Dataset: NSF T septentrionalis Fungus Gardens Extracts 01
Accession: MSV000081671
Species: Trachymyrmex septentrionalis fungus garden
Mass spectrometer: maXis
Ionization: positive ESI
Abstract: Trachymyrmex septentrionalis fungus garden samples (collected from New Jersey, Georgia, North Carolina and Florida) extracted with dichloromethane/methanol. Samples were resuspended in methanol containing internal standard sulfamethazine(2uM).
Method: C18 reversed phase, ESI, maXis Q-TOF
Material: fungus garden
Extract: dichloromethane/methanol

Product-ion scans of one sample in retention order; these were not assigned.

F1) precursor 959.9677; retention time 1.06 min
m/e Height
271.110 9
315.078 9
347.045 11
361.041 12
412.911 11
485.052 16
496.552 8
567.089 7
608.120 10
624.373 9
654.040 8
692.534 7
709.517 10
726.096 8
730.037 7
730.879 15
745.014 8
765.198 11
797.193 7
816.121 7
821.093 8
957.996 100

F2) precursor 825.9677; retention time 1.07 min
m/e Height
244.033 4
287.042 3
313.076 4
333.951 4
375.118 4
414.986 3
465.570 4
469.999 3
471.115 4
474.045 4
481.507 3
598.986 4
604.169 4
615.571 3
619.203 4
627.054 4
631.919 3
684.931 3
693.940 7
714.979 3
822.018 22
825.973 100

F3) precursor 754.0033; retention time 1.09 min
m/e Height
256.915 7
259.055 10
296.038 12
342.008 7
409.965 11
449.017 10
457.904 7
470.485 11
483.102 9
488.923 7
494.166 8
505.103 12
518.986 7
519.077 8
561.925 10
580.975 13
597.011 8
641.207 8
711.954 100
712.951 34
713.958 39
714.710 7

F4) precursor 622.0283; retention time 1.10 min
m/e Height
215.107 10
237.083 10
241.109 8
247.089 7
248.144 8
249.108 8
297.176 7
337.075 8
344.080 6
351.138 7
353.001 7
388.144 6
417.012 9
445.279 7
447.087 6
466.069 7
475.986 15
487.095 8
502.170 6
594.560 7
619.304 7
622.028 100

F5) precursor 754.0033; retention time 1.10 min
m/e Height
246.119 8
247.027 10
302.050 8
394.961 7
432.054 8
441.035 7
446.407 7
471.073 6
489.057 6
493.233 9
541.468 14
573.174 7
573.562 7
579.962 8
631.932 7
637.016 6
711.851 7
711.954 100
712.936 6
713.955 37
714.953 10
715.968 7

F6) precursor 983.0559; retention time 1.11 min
m/e Height
223.091 9
257.137 11
281.107 12
301.167 12
368.112 10
474.054 12
523.007 9
536.523 19
586.565 11
591.156 9
643.062 10
717.626 16
737.064 10
764.890 10
808.017 13
847.160 9
856.460 11
922.006 100
922.983 28
923.033 23
924.028 14
927.229 10

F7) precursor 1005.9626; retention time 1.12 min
m/e Height
237.074 12
409.144 17
507.492 16
508.008 17
559.023 14
577.051 11
578.508 12
596.973 11
599.027 11
620.188 17
634.099 12
636.568 14
678.458 16
685.917 16
686.458 21
748.030 15
758.144 20
770.964 13
779.499 16
820.123 12
944.007 14
1005.965 100

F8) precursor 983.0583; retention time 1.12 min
m/e Height
199.100 15
302.065 14
322.917 15
365.076 15
370.059 22
532.099 15
557.520 15
584.043 20
590.110 15
597.014 13
616.045 15
643.009 14
643.503 13
676.067 15
682.996 12
695.964 13
783.018 18
902.019 15
922.010 100
923.020 34
938.528 26
943.984 13

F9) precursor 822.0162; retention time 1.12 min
m/e Height
197.090 12
263.097 13
313.050 13
366.082 12
427.082 14
434.952 17
442.912 11
457.052 14
487.046 14
509.058 14
525.029 24
528.464 12
532.995 11
577.989 11
586.959 12
628.971 14
647.019 12
661.962 13
662.070 14
689.989 11
693.932 12
822.011 100

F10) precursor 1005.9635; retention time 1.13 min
m/e Height
227.060 14
295.120 11
343.119 12
384.102 12
436.090 17
507.055 12
508.025 14
531.508 12
556.943 15
672.028 18
706.113 12
708.460 16
709.903 16
712.871 14
751.159 19
757.511 12
766.050 12
922.043 13
941.167 13
944.015 13
999.090 14
1005.954 100

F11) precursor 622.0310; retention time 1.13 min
m/e Height
246.982 8
252.015 9
256.121 15
259.047 9
265.031 9
271.027 9
287.044 8
301.070 7
307.042 9
345.009 9
355.110 10
393.965 17
454.964 8
461.915 13
478.985 15
531.029 10
540.002 16
554.030 7
559.015 12
567.050 9
583.064 7
622.033 100

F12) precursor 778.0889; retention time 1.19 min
m/e Height
273.030 9
294.048 8
301.034 10
326.125 8
343.112 8
412.041 11
463.554 8
473.028 10
510.103 8
511.460 11
542.915 9
549.991 9
559.990 8
577.917 11
591.085 9
609.035 9
669.269 8
693.991 100
694.380 10
694.990 22
697.054 9
736.032 11

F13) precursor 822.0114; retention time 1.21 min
m/e Height
230.053 8
253.069 10
325.091 14
385.159 9
387.105 8
429.111 8
448.206 9
458.985 13
465.088 11
491.001 8
523.077 13
536.985 9
548.071 10
561.067 8
564.138 11
597.596 9
687.999 8
701.125 8
704.981 10
726.055 13
754.937 9
822.011 100

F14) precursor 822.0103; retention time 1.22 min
m/e Height
256.968 24
259.942 16
267.021 24
278.983 31
339.109 23
369.119 20
391.992 25
431.092 21
458.433 19
499.570 24
504.083 18
507.531 21
510.081 24
533.971 21
535.110 20
578.091 17
585.437 18
588.145 19
693.971 17
769.049 21
769.161 24
822.020 100

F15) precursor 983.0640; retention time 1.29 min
m/e Height
253.154 8
257.072 10
285.089 10
323.006 11
496.003 12
521.139 8
560.727 10
566.606 10
618.502 13
620.119 13
642.959 10
667.069 10
677.113 14
701.122 10
715.096 9
719.099 15
723.041 9
751.203 10
922.005 100
923.020 47
943.987 17
950.961 10

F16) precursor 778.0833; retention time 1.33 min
m/e Height
221.116 8
310.122 11
328.043 10
328.077 12
359.040 9
428.988 10
434.109 8
435.883 9
447.085 10
449.068 8
494.945 9
514.003 9
543.051 8
543.914 7
553.078 7
563.564 13
656.930 9
661.593 7
677.036 7
693.993 100
699.163 7
723.198 8

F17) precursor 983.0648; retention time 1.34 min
m/e Height
234.016 15
243.123 11
279.054 11
297.132 14
325.129 11
341.058 11
395.112 12
505.035 10
522.498 23
569.039 12
602.453 21
613.219 10
617.980 17
629.075 11
715.132 10
741.090 10
771.191 15
881.060 13
922.003 100
923.008 19
923.088 10
944.002 29

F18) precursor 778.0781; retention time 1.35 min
m/e Height
249.016 12
271.014 11
277.113 11
309.125 18
314.061 10
321.085 12
367.065 18
394.005 11
409.937 10
465.036 13
476.165 16
502.039 18
530.951 11
548.047 17
591.082 11
599.119 12
631.075 10
637.145 12
693.990 100
695.012 20
729.087 15
748.008 12

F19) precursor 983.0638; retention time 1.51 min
m/e Height
237.079 7
294.139 7
300.061 6
379.129 9
390.474 10
443.034 7
521.989 8
558.034 8
559.051 9
574.973 12
618.114 7
621.540 6
624.859 6
704.964 6
726.981 7
771.041 7
829.991 9
922.012 100
923.022 26
924.019 7
963.139 8
979.071 7

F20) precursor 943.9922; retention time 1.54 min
m/e Height
271.057 6
292.117 9
317.058 12
371.955 8
377.467 8
447.495 9
506.935 9
534.798 7
536.167 11
578.009 8
621.105 10
625.111 9
657.522 17
661.304 6
676.068 6
724.891 9
740.151 14
754.489 8
789.991 9
850.119 7
921.982 8
944.001 100

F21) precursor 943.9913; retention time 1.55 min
m/e Height
239.085 8
306.058 7
319.025 7
339.114 7
346.079 7
377.975 7
386.475 8
395.441 8
422.089 7
424.475 7
453.989 11
551.016 9
582.923 6
618.544 9
709.097 9
712.178 6
769.999 12
775.078 6
781.089 7
791.040 6
902.010 10
943.998 100

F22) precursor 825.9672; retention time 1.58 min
m/e Height
267.084 3
281.095 3
284.114 3
458.996 3
562.960 2
584.038 2
593.967 2
606.934 3
612.980 2
614.032 3
618.053 2
620.962 2
622.999 3
628.160 3
641.067 2
668.519 3
685.013 3
689.127 2
695.183 2
747.149 2
784.989 2
825.970 100

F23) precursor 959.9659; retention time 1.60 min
m/e Height
213.077 11
311.147 15
334.151 16
419.108 12
473.112 21
482.980 13
496.885 10
512.009 11
550.855 11
559.190 10
612.021 11
613.628 15
659.107 11
677.490 10
684.559 16
687.078 13
700.999 15
704.907 14
705.014 11
761.125 12
782.974 15
957.987 100

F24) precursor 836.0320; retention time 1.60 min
m/e Height
258.037 13
271.116 12
344.087 13
441.004 11
451.012 10
481.079 19
510.956 11
539.006 13
545.093 13
546.098 11
572.083 13
574.081 12
611.487 13
621.876 18
652.127 13
654.973 15
721.013 15
749.205 13
807.990 100
809.006 25
809.999 13
836.028 84

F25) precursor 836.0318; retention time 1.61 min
m/e Height
299.928 9
372.137 10
372.952 12
429.662 14
455.222 13
501.191 12
510.473 13
514.728 12
521.015 14
531.001 19
536.502 15
564.876 13
568.782 12
576.056 10
588.966 10
675.988 25
688.065 16
690.031 12
808.004 100
808.200 11
809.012 11
836.035 74

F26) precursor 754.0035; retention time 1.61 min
m/e Height
182.023 8
275.045 6
372.982 6
385.054 11
392.063 5
397.049 6
429.903 5
436.035 7
447.917 7
477.060 6
488.141 6
511.068 6
518.045 8
525.042 6
548.029 6
556.839 11
579.934 8
586.110 6
711.757 6
711.954 100
712.969 15
713.954 39

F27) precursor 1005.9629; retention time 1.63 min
m/e Height
279.041 13
287.051 12
363.002 13
443.113 17
480.492 27
485.023 11
554.926 10
572.174 16
620.205 12
640.962 12
671.275 11
687.398 10
692.481 11
747.974 16
794.934 14
852.947 11
915.248 12
922.004 42
931.457 11
943.993 31
944.037 19
1005.971 100

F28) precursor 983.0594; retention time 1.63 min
m/e Height
227.128 7
237.075 8
285.113 9
318.973 9
359.074 8
362.129 8
389.017 8
445.884 11
489.918 10
513.155 11
564.060 7
585.931 8
658.490 10
682.950 8
779.990 7
800.101 10
808.014 9
853.030 7
919.942 7
922.008 100
923.023 22
925.060 8

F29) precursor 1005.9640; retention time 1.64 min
m/e Height
245.020 16
257.097 24
293.059 17
311.150 15
322.098 17
353.086 16
476.098 13
490.984 13
545.996 15
551.101 17
600.039 24
726.009 14
739.480 17
748.037 23
764.047 14
780.427 13
902.007 15
922.010 31
943.988 21
944.036 26
945.008 20
1005.968 100

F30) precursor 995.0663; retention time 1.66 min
m/e Height
433.937 8
501.093 11
577.125 10
597.302 8
619.926 7
643.948 7
645.074 7
647.107 10
681.515 10
683.020 9
693.110 7
708.856 8
716.193 8
733.939 12
787.526 14
808.015 7
827.022 7
922.010 100
923.015 23
944.001 7
963.613 8
968.869 9

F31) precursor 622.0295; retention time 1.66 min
m/e Height
212.877 10
233.126 15
235.164 11
241.137 9
250.100 14
285.122 14
329.965 12
344.071 9
353.034 10
415.979 11
426.083 9
455.979 14
456.019 12
475.993 18
477.073 10
477.986 10
494.904 12
540.005 27
558.011 12
583.639 10
595.199 9
622.030 100

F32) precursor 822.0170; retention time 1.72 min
m/e Height
255.114 10
298.095 16
319.040 12
340.077 20
368.947 12
403.180 14
415.105 14
468.032 18
498.015 15
501.030 13
524.074 17
535.106 13
553.031 14
558.902 10
569.045 11
576.984 20
590.472 15
591.149 12
619.110 12
743.908 14
774.016 13
822.022 100

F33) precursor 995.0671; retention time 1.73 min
m/e Height
321.072 7
323.007 8
503.858 7
558.095 12
569.085 7
634.993 7
648.942 10
652.454 10
671.153 8
680.961 7
711.026 6
714.963 8
724.521 10
735.054 8
757.424 7
790.103 12
798.981 10
816.889 9
922.005 100
923.012 7
927.453 6
963.168 7

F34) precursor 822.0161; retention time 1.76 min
m/e Height
266.770 23
335.139 9
337.199 18
388.163 16
424.019 22
449.009 15
473.146 10
487.050 14
492.987 10
504.075 11
519.846 11
525.087 13
565.058 12
599.964 23
609.214 10
630.005 21
688.231 8
693.971 13
718.079 9
779.052 17
788.025 16
822.016 100

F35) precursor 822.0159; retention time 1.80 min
m/e Height
171.098 18
209.112 18
309.058 10
329.046 9
476.008 11
492.119 19
493.147 15
530.129 13
530.963 14
533.016 12
536.520 16
539.138 12
593.197 9
599.069 9
605.089 10
607.583 15
618.591 13
693.986 12
714.986 15
747.088 9
777.973 15
822.017 100

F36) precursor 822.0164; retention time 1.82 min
m/e Height
279.972 18
336.973 18
353.099 19
371.092 21
388.957 18
437.057 12
457.017 13
479.505 25
515.112 25
533.898 14
538.928 12
558.029 16
571.105 14
574.021 16
577.033 13
594.458 29
619.356 19
685.156 18
690.018 21
702.083 15
712.841 13
822.014 100

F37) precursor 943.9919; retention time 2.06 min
m/e Height
221.121 14
295.143 12
361.064 10
368.941 11
435.018 10
442.494 11
508.497 10
528.105 11
564.569 10
588.039 12
595.169 9
688.550 11
699.515 8
706.789 15
716.777 9
718.062 9
720.977 10
790.014 8
805.070 9
809.840 8
941.959 10
943.992 100

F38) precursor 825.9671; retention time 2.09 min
m/e Height
342.898 4
457.078 3
461.024 3
479.179 4
501.547 3
512.881 4
516.917 4
526.032 3
543.486 3
581.932 5
582.944 3
613.221 4
638.838 3
653.311 3
668.068 6
671.127 4
693.673 3
693.927 8
708.858 4
822.015 10
823.017 8
825.972 100

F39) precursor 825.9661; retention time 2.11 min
m/e Height
225.144 3
272.915 3
284.106 3
384.104 6
462.998 4
472.513 4
479.519 5
496.171 3
512.892 4
514.488 3
521.039 4
541.873 4
548.531 4
564.069 3
620.987 5
635.950 5
726.046 4
794.150 3
822.006 4
822.044 4
823.034 8
825.967 100

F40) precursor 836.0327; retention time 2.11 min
m/e Height
209.090 14
235.100 8
237.111 13
285.099 7
292.078 11
334.921 9
351.034 10
474.989 7
483.173 8
492.037 16
496.855 10
528.957 8
543.974 8
560.021 19
589.548 11
590.168 9
598.263 7
611.557 9
660.077 11
808.005 100
808.993 15
836.029 55

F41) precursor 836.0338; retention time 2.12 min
m/e Height
293.178 11
342.895 12
343.077 11
392.066 12
460.034 11
471.026 10
491.105 11
494.074 11
529.960 13
534.097 16
535.506 11
549.150 16
551.188 14
602.096 10
608.996 19
675.988 16
683.197 11
706.047 11
807.997 90
808.115 10
808.999 47
836.031 100

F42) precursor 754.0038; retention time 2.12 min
m/e Height
223.093 13
345.069 10
354.972 16
371.103 10
387.020 12
435.249 9
456.944 10
462.987 11
510.523 10
518.972 9
524.986 12
536.049 11
544.601 9
549.040 11
563.129 16
577.347 14
639.278 11
681.069 9
711.958 100
712.966 26
713.945 29
720.228 11

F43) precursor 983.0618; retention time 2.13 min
m/e Height
273.080 13
389.174 9
463.173 10
498.497 15
526.111 9
533.603 10
553.089 12
565.100 9
602.116 10
606.012 10
649.482 12
650.227 10
684.029 10
691.181 13
691.976 9
801.969 10
844.029 12
876.210 9
922.016 100
922.988 18
923.038 15
923.994 11

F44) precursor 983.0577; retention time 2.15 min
m/e Height
178.138 9
413.182 11
421.102 9
445.055 9
481.103 8
516.006 10
557.209 11
623.134 8
633.992 13
651.905 10
663.052 8
698.026 9
699.056 8
701.616 9
781.919 9
795.221 8
847.023 8
907.107 10
922.014 100
922.187 11
923.028 17
944.030 12

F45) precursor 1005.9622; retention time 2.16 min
m/e Height
365.086 10
448.929 11
480.192 18
505.113 17
514.097 12
555.925 11
559.982 12
638.928 13
676.986 10
683.080 12
692.983 11
710.940 13
737.949 10
757.053 10
773.312 13
774.055 13
798.098 10
804.130 11
888.031 18
922.015 25
943.983 18
1005.967 100

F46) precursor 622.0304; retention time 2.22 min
m/e Height
173.070 12
217.037 11
260.062 10
277.081 13
317.106 10
323.263 12
330.900 9
372.982 10
409.065 10
412.068 10
418.102 10
450.078 9
461.107 10
462.169 10
466.555 10
491.080 9
534.153 11
537.095 9
540.015 12
580.066 10
620.161 9
622.029 100

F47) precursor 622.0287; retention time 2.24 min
m/e Height
187.075 9
193.158 9
221.023 12
231.082 11
249.076 9
252.970 8
291.942 14
297.141 8
309.955 12
337.139 12
344.009 10
352.975 9
355.096 8
356.060 11
413.970 11
429.276 10
459.124 8
464.179 10
478.007 10
540.019 23
568.052 7
622.030 100

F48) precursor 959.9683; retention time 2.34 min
m/e Height
227.135 21
241.103 14
297.030 10
297.141 13
368.085 23
414.184 12
442.669 22
485.994 16
531.119 11
599.087 14
628.061 18
632.130 11
661.890 11
707.957 13
717.147 13
726.983 13
751.944 10
757.913 15
828.989 12
829.194 11
902.031 10
957.999 100

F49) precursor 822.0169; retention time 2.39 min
m/e Height
242.006 18
265.077 14
315.064 14
357.157 13
367.094 17
424.990 15
426.091 19
439.501 15
455.016 14
480.114 14
484.014 16
490.067 15
496.583 21
532.094 17
543.530 18
544.686 19
546.868 13
554.599 14
623.096 15
745.046 14
778.105 14
822.016 100

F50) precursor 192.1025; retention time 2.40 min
m/e Height
174.699 4
192.102 100

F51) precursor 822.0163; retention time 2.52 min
m/e Height
279.158 14
283.151 16
305.090 16
365.124 15
398.105 21
429.111 22
430.990 15
431.154 18
482.059 17
486.094 25
502.543 17
507.121 15
545.182 24
598.133 15
610.102 13
616.908 14
642.164 19
700.003 14
712.530 15
785.160 15
805.086 14
822.017 100

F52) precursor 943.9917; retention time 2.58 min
m/e Height
221.038 16
250.989 12
327.085 16
329.190 18
372.120 14
423.045 17
451.116 12
480.982 12
501.096 12
513.219 13
528.003 17
531.211 12
534.224 13
545.172 13
549.100 17
627.178 13
632.144 13
644.053 15
645.600 12
651.234 13
903.011 12
943.993 100

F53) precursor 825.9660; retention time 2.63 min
m/e Height
191.086 5
271.145 5
279.102 4
302.069 5
313.043 4
316.123 3
363.135 4
365.008 4
434.936 4
479.150 4
533.156 3
536.578 4
544.124 3
581.138 5
597.116 3
633.676 4
661.136 4
679.003 3
741.239 3
767.310 4
824.029 4
825.967 100

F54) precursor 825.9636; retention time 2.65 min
m/e Height
205.050 7
251.096 5
368.043 5
376.070 8
384.123 6
431.163 6
457.081 5
463.497 7
469.921 5
497.939 7
499.086 6
501.050 8
511.254 5
539.205 5
555.523 7
564.173 5
564.632 4
569.100 5
581.112 5
604.966 6
821.999 8
825.957 100

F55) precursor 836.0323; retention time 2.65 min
m/e Height
283.090 18
394.133 17
439.204 14
463.152 14
480.006 15
480.145 14
487.151 15
506.180 15
528.565 18
537.563 15
543.969 15
545.708 18
550.202 14
559.206 18
570.650 14
577.105 17
599.123 16
610.563 14
619.167 16
751.011 16
807.998 100
836.028 94

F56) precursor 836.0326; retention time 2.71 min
m/e Height
279.117 7
291.995 7
293.085 14
329.188 7
331.094 10
355.069 7
359.083 8
378.140 12
434.519 10
466.022 7
481.034 11
526.663 8
532.042 7
579.121 8
584.231 7
597.193 8
618.107 7
628.849 9
631.285 7
807.999 100
809.002 14
836.034 41

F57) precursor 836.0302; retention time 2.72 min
m/e Height
325.159 12
347.136 11
352.131 13
369.147 10
384.161 11
484.144 11
496.543 17
503.178 10
544.293 12
547.304 12
554.896 10
563.039 14
563.550 13
564.627 14
621.602 10
622.111 13
666.474 17
684.236 12
731.298 16
750.097 10
807.998 100
836.029 64

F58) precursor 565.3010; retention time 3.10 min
m/e Height
189.127 33
197.098 33
215.106 37
245.119 40
249.146 43
267.163 35
365.214 47
401.235 33
419.247 40
429.238 34
435.245 37
481.264 48
483.278 32
486.294 50
493.254 50
501.296 31
511.276 69
519.296 75
521.311 31
547.294 71
548.293 46
565.301 100

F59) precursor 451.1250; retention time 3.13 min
m/e Height
171.092 20
171.110 18
177.056 20
180.030 19
196.056 16
224.115 15
225.093 15
231.030 19
232.101 16
239.057 78
240.075 20
255.116 17
256.046 15
261.173 18
266.078 100
319.131 16
331.096 17
348.018 18
350.215 18
387.064 17
390.139 18
401.098 15

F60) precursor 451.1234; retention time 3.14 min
m/e Height
193.052 13
195.016 15
199.161 15
215.148 16
218.053 16
220.077 25
221.166 17
233.093 13
239.054 100
240.064 18
251.057 13
261.003 13
263.075 17
266.078 43
266.144 13
290.083 14
303.159 15
343.079 15
357.095 13
360.157 15
366.203 13
405.028 15
